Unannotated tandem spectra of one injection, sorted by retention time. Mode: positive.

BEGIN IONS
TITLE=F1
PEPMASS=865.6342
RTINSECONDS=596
108.084 6
111.111 6
192.111 7
209.125 7
226.946 7
243.945 6
288.927 6
306.880 7
313.170 7
319.983 6
337.918 6
378.866 6
380.290 7
404.962 7
410.258 8
412.272 7
413.226 7
453.710 6
458.326 6
461.304 6
474.386 7
493.359 7
551.378 6
563.345 9
564.403 7
566.904 8
569.326 7
585.982 7
595.433 7
598.414 6
642.427 6
793.573 7
793.881 6
861.676 8
863.452 7
865.628 100
END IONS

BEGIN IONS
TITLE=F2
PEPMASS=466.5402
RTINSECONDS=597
101.035 5
109.102 4
180.143 5
184.099 4
190.137 4
214.255 4
229.195 5
245.068 5
269.812 4
278.883 4
304.270 4
308.185 4
329.222 4
398.403 4
399.115 5
406.159 5
419.311 4
426.243 4
427.294 3
432.028 4
434.422 4
435.842 4
449.340 4
449.382 7
463.364 4
463.755 4
464.194 5
466.534 100
END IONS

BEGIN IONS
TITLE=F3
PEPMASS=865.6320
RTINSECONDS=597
117.091 78
149.104 90
226.956 77
252.875 72
286.304 82
290.173 60
301.150 80
312.212 58
319.231 72
320.868 85
330.241 100
363.165 80
386.845 62
388.338 60
388.847 72
401.468 60
406.171 75
431.238 63
448.231 65
465.231 78
474.116 60
490.744 67
502.175 72
502.349 72
508.331 65
520.378 70
581.949 73
656.382 67
665.838 68
680.830 65
773.648 85
797.589 62
816.535 75
861.679 65
862.583 68
863.461 65
END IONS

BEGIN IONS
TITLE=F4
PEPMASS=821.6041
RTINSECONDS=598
147.109 7
151.113 8
163.052 7
195.098 6
201.169 9
216.153 7
225.128 7
226.953 10
232.907 7
235.127 7
240.167 7
242.929 12
255.162 7
267.161 6
309.122 9
313.216 7
315.877 7
341.094 7
369.106 7
375.199 8
387.370 6
395.161 6
447.310 10
450.662 8
465.227 6
472.328 7
508.547 10
556.820 7
563.465 9
586.428 7
801.479 8
803.035 7
818.914 7
819.466 9
820.015 8
821.598 100
END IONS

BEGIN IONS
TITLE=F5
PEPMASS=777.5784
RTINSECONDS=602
141.069 10
181.052 10
187.204 9
216.926 8
276.883 8
285.136 8
300.070 8
305.149 8
339.246 9
358.948 8
388.210 8
393.296 38
394.257 10
413.083 9
413.265 21
438.242 8
438.296 8
441.243 10
441.293 9
445.310 8
497.250 9
498.427 11
505.159 8
511.287 9
514.808 8
521.290 8
581.147 8
647.732 8
671.679 8
699.763 11
760.359 11
773.349 8
773.426 9
773.624 8
775.529 13
777.567 100
END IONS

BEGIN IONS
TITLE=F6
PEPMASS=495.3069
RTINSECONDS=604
92.119 26
98.047 26
151.179 32
158.149 25
158.964 26
183.086 26
226.954 53
240.911 36
267.054 27
270.319 52
299.234 25
302.160 32
304.028 30
316.351 29
354.075 26
360.327 100
361.325 64
401.094 26
407.035 35
413.268 72
424.291 28
425.304 30
429.232 27
430.253 27
436.158 30
439.394 28
443.391 35
447.137 32
459.280 26
467.673 35
485.201 35
485.784 27
487.329 30
492.542 59
493.391 26
493.549 37
END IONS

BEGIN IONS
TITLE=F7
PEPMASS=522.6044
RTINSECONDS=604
44.943 29
114.106 34
130.160 91
180.994 27
184.887 54
187.077 26
247.074 28
255.242 27
263.175 29
264.206 29
266.290 31
270.313 100
271.321 81
288.924 28
320.862 31
347.868 28
364.232 34
388.870 33
391.097 32
392.003 32
397.150 46
398.742 36
398.873 26
413.262 61
413.828 38
434.510 27
444.389 27
451.372 40
452.374 52
462.163 34
479.397 29
480.277 37
482.697 34
499.709 28
518.560 28
520.574 72
END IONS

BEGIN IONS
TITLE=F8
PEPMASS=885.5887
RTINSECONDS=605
226.952 2
235.964 2
237.219 2
293.686 2
308.842 2
363.412 2
411.197 2
412.845 2
413.266 32
414.271 14
415.275 4
416.342 2
437.273 2
491.327 2
494.565 21
495.299 100
495.569 6
496.227 2
496.301 36
496.566 4
497.304 9
536.842 2
548.241 2
592.269 3
593.265 3
609.271 3
881.640 3
882.638 2
883.569 3
END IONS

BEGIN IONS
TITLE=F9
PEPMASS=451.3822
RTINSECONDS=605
171.004 5
189.017 6
199.133 4
225.224 4
256.257 4
282.268 4
301.140 8
302.133 5
338.333 4
341.192 4
341.251 4
352.770 4
368.121 4
390.200 4
412.142 4
412.793 5
413.266 100
413.332 5
413.940 3
414.266 22
449.278 7
END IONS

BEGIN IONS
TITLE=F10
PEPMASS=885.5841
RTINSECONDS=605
125.099 5
135.002 5
156.001 4
226.958 5
301.141 7
303.244 5
369.179 5
374.883 5
410.473 8
413.265 38
414.271 21
415.274 5
481.028 5
491.401 5
494.302 5
494.568 38
495.298 100
495.564 9
495.810 5
496.302 26
496.578 6
497.305 16
511.262 5
532.236 6
554.404 5
591.268 7
593.271 7
599.353 5
608.877 6
611.241 5
870.570 5
881.643 10
882.624 6
883.418 5
883.680 8
885.576 8
END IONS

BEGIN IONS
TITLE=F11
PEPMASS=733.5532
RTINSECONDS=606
119.076 14
149.099 11
156.820 9
158.958 9
168.047 11
182.981 10
233.153 12
271.148 8
281.189 9
284.287 9
295.229 10
310.832 9
322.169 10
340.355 10
343.135 10
349.093 11
357.943 10
360.323 10
391.167 12
391.286 9
393.298 13
395.311 10
395.343 9
396.325 10
401.345 13
430.920 13
438.178 9
469.901 10
471.442 9
510.884 10
522.602 18
601.215 9
696.053 9
729.490 9
730.485 11
733.543 100
END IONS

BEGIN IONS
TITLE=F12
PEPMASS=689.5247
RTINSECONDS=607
45.922 4
111.115 5
174.107 5
175.036 5
216.146 6
219.157 5
242.930 5
284.297 5
294.932 4
310.281 5
331.161 4
336.331 4
361.855 4
375.307 4
386.200 4
387.805 4
413.252 5
431.263 5
433.241 4
444.330 4
447.739 4
449.375 5
471.310 4
476.182 4
506.270 5
511.356 5
572.364 4
610.425 5
618.377 4
642.133 4
663.433 5
666.929 6
686.440 11
686.968 4
687.451 6
689.518 100
END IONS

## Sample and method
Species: Cyanobacteria
MS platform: maXis
Run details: method: maXis instrument
Title: Cyanobacterial collection Plate31
Repository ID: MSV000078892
